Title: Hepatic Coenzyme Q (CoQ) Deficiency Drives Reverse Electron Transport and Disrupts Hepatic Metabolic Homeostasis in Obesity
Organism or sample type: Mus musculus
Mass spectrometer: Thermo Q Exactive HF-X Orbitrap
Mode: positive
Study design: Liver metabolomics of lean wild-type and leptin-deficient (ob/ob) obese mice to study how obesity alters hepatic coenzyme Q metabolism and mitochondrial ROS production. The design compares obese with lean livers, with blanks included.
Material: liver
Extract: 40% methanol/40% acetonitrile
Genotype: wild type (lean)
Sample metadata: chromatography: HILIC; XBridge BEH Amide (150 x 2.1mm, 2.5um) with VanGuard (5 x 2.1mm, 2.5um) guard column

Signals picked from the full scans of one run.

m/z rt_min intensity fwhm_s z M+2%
187.004 9.99 2.6e4 47 - -
236.910 9.99 2.1e4 23 - -
572.236 9.99 2.0e4 34 - -
144.956 9.99 1.8e4 31 - -
125.016 9.99 1.7e4 226 - -
138.993 9.99 1.7e4 21 - -
263.051 10.01 9.1e4 11 - -
265.887 10.01 7.2e4 30 - -
147.014 10.01 5.4e4 15 - -
287.022 10.01 5.2e4 7 - -
222.893 10.01 4.6e4 44 - -
144.918 10.01 4.2e4 15 - -
227.036 10.01 3.7e4 96 - -
691.062 10.01 3.4e4 20 - -
103.976 10.01 2.8e4 25 - -
145.004 10.01 2.5e4 11 - -
289.020 10.01 2.0e4 7 - -
345.003 10.01 1.9e4 160 - -
399.347 10.01 1.7e4 14 - -
284.033 10.03 1.8e5 11 - -
222.029 10.03 1.6e5 13 - -
144.951 10.03 1.2e5 22 - -
212.897 10.03 1.2e5 166 - -
130.159 10.03 9.6e4 228 - -
185.071 10.03 8.2e4 11 - -
146.948 10.03 6.1e4 22 - -
308.069 10.03 5.3e4 10 - -
228.037 10.03 4.6e4 15 - -
179.064 10.03 4.4e4 113 - -
145.078 10.03 3.5e4 27 - -
389.122 10.03 3.4e4 5 - -
392.288 10.03 3.3e4 142 - -
282.042 10.03 3.0e4 10 - -
252.940 10.03 2.9e4 11 - -
145.001 10.03 2.9e4 17 - -
395.196 10.03 2.5e4 33 - -
427.106 10.03 2.3e4 5 - -
144.887 10.03 2.2e4 35 - -
145.414 10.03 2.0e4 28 - -
232.071 10.03 1.9e4 15 - -
